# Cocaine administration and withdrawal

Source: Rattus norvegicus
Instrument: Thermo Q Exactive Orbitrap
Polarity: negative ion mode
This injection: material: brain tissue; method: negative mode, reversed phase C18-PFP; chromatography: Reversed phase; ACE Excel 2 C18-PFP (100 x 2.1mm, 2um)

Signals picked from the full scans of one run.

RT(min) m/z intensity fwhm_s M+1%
2.93 735.3 2.3e4 3 -
2.93 560.7 2.2e4 3 34
2.93 781.9 1.1e4 2 -
2.93 558.1 1.1e4 2 -
2.93 466.2 9.9e3 1 46
2.93 476.4 8.1e3 1 47
2.93 981.1 7.7e3 3 -
2.93 801.8 6.2e3 3 -
2.93 761.1 5.5e3 2 -
2.93 741.0 5.5e3 2 -
2.93 900.0 4.0e4 2 32
2.93 583.1 2.1e4 2 48
2.93 558.8 1.9e4 2 41
2.93 849.1 1.4e4 2 -
2.93 945.7 1.0e4 2 54
2.93 941.6 9.1e3 2 -
2.93 920.1 8.2e3 2 -
2.93 475.3 8.1e3 4 -
2.93 884.5 7.7e3 6 -
2.93 760.1 6.5e3 2 -
2.93 732.0 5.9e3 3 -
2.93 666.4 5.3e3 2 -
2.93 964.0 5.2e3 4 -
2.94 491.1 5.4e4 2 30
2.94 270.1 2.2e4 3 -
2.94 834.7 1.4e4 3 45
2.94 272.1 1.1e4 2 26
2.94 628.2 1.0e4 2 43
2.95 745.2 5.5e4 4 42
2.95 966.1 6.5e3 7 -
2.95 913.2 5.7e3 4 -
2.95 603.1 5.1e3 3 -
2.95 747.2 2.1e4 4 -
2.95 458.0 1.1e4 4 -
2.95 193.1 8.2e3 2 -
2.95 988.6 6.7e3 5 -
2.96 888.6 1.6e4 4 46
2.96 769.1 5.6e3 4 -
2.97 601.9 1.3e4 2 -
2.97 767.0 1.0e4 3 -
2.97 910.9 9.8e3 4 53
2.97 559.3 8.4e3 5 -
2.97 604.0 7.5e3 2 -
2.98 382.0 2.4e4 4 25
2.98 765.0 1.1e4 3 64
2.98 384.0 7.3e3 4 -
2.98 787.2 6.0e3 6 77
2.99 991.3 2.3e4 2 50
2.99 536.3 5.5e3 2 -
3.00 737.9 3.3e4 2 32
3.00 760.2 9.2e3 3 -
3.00 984.7 8.7e3 5 -
3.00 758.2 8.0e3 3 -
3.00 642.4 7.9e3 3 35
3.00 704.9 6.0e3 2 -
3.01 750.3 3.7e4 3 -
3.01 759.2 1.1e4 3 -
3.01 574.0 1.0e4 4 -
3.01 242.2 5.4e3 4 -
3.02 375.2 4.9e4 2 28
3.02 773.1 4.1e4 2 38
3.02 377.2 2.2e4 2 22
3.02 775.2 2.0e4 2 -
3.02 287.1 1.8e4 2 21
3.02 241.1 1.6e4 2 -
3.02 271.2 1.5e4 2 -
3.02 770.4 1.0e4 3 45
3.02 411.2 6.3e3 3 34
3.02 528.3 3.5e4 2 27
3.02 350.1 2.8e4 2 19
3.02 397.2 1.9e4 3 37
3.02 726.1 1.9e4 2 35
3.02 903.8 1.2e4 3 -
3.02 846.9 8.8e3 4 70
3.02 796.0 8.7e3 3 48
3.02 849.0 6.4e3 3 52
3.02 371.0 6.2e3 2 -
3.03 471.2 1.7e4 2 -
3.03 465.2 1.3e4 2 23
3.03 227.2 8.5e3 3 -
3.03 480.8 6.9e3 2 -
3.03 399.2 6.0e3 4 -
3.04 253.2 1.5e4 2 -
3.04 338.3 7.9e3 3 -
3.04 400.1 5.1e3 2 -
3.05 504.2 6.0e3 3 -
3.05 831.3 6.0e3 3 -
3.06 241.2 1.2e4 2 -
3.06 880.1 8.4e3 3 -
3.06 507.3 7.1e3 3 53
3.06 395.1 6.5e3 2 38
3.07 373.1 2.1e4 2 31
3.07 471.3 1.7e4 2 44
3.08 283.1 3.0e4 2 16
3.08 970.3 1.8e4 3 24
3.08 639.0 6.5e3 5 39
3.08 981.8 5.6e3 4 -
3.09 531.0 5.5e4 2 35
3.09 348.8 1.1e4 3 -
3.09 224.1 9.4e3 2 -
3.09 603.4 6.2e3 4 61
3.09 553.2 5.1e3 2 54
3.09 558.3 1.0e4 3 -
3.09 932.0 7.7e3 3 -
3.10 559.2 6.1e3 5 -
3.12 677.3 5.6e3 2 -
3.13 225.3 1.7e4 3 -
3.13 493.0 5.9e3 2 -
3.13 228.1 3.4e4 2 -
3.13 802.1 8.8e3 5 81
3.13 787.8 7.7e3 2 -
3.13 789.8 7.5e3 3 35
3.13 300.1 6.6e3 2 -
3.13 367.4 6.0e3 2 -
3.13 630.8 5.8e3 3 -
3.13 848.2 5.2e3 3 -
3.14 998.8 4.9e4 2 37
3.14 752.0 3.7e4 2 57
3.14 754.0 3.5e4 2 51
3.14 996.7 3.2e4 3 48
3.14 775.8 2.2e4 2 66
3.14 773.9 1.9e4 3 66
3.14 756.0 1.8e4 3 41
3.14 229.1 1.4e4 4 -
3.14 470.8 1.4e4 2 45
3.14 773.2 1.2e4 3 -
3.14 750.0 1.0e4 3 -
3.14 802.6 8.6e3 4 67
3.14 980.5 5.1e3 4 -
3.14 507.0 5.3e4 2 25
3.14 511.0 4.4e4 3 25
3.14 619.4 2.5e4 3 54
3.14 484.1 2.4e4 2 -
3.14 791.9 1.3e4 3 -
3.14 995.9 1.1e4 1 -
3.14 562.4 6.5e3 2 -
3.14 628.9 6.2e3 3 -
3.14 362.1 5.8e3 3 -
3.14 424.1 5.7e3 3 -
3.14 586.3 5.5e3 5 -
3.15 793.8 1.6e4 3 -
3.15 792.8 1.5e4 3 -
3.15 795.9 1.4e4 3 -
3.15 794.8 1.3e4 3 -
3.15 994.5 9.2e3 3 -
3.15 632.9 7.6e3 4 -
3.15 846.0 6.5e3 3 -
3.15 518.1 5.5e3 6 -
3.15 858.0 5.2e3 4 -
3.16 527.0 1.2e4 3 -
3.16 327.9 1.1e4 4 36
3.16 326.0 1.0e4 4 -
3.16 525.0 7.5e3 4 49
3.18 605.1 6.1e3 4 -
3.19 431.2 9.7e3 2 36
3.20 223.2 6.9e3 3 -
3.21 879.4 5.3e3 3 -
3.22 975.4 7.0e3 3 -
3.23 158.1 1.5e4 2 -
3.23 285.2 9.9e3 3 -
3.23 947.5 8.3e3 2 51
3.23 946.4 6.2e3 4 -
3.24 488.2 7.6e3 2 -
3.24 286.1 6.1e3 2 -
3.24 974.1 5.2e3 2 -
3.25 391.1 1.1e4 4 -
3.25 756.4 6.6e3 6 58
3.25 237.1 5.7e3 2 -
3.25 867.9 5.2e3 3 -
3.26 320.0 1.0e4 2 28
3.26 391.3 8.4e3 5 35
3.27 802.0 6.1e3 3 -
3.28 337.1 2.6e4 2 29
3.28 801.2 7.1e3 3 -
3.28 966.4 5.3e3 7 -
3.28 390.3 7.3e3 3 -
3.29 962.4 5.7e3 5 -
3.30 951.1 5.3e3 4 -
3.31 746.0 1.2e4 3 -
3.31 197.0 9.7e3 3 -
3.31 914.0 7.2e3 4 -
3.31 322.2 5.2e3 2 -
3.32 333.2 5.5e3 2 36
3.33 476.2 1.7e4 2 27
3.33 243.2 1.0e4 2 -
3.33 590.4 6.0e3 4 -
3.33 407.2 5.6e3 3 -
3.34 943.2 9.7e3 4 44
3.34 240.1 7.1e3 2 -
3.34 780.4 6.8e3 2 63
3.34 755.3 6.4e3 3 -
3.35 943.8 7.3e3 4 -
3.35 986.7 5.8e3 3 -
3.35 974.8 5.6e3 3 79
3.36 405.3 7.5e3 2 31
3.36 918.5 5.6e3 2 42
3.37 350.2 2.8e4 2 19
3.37 304.1 1.8e4 2 -
3.37 372.2 8.2e3 2 -
3.37 493.4 5.5e3 2 -
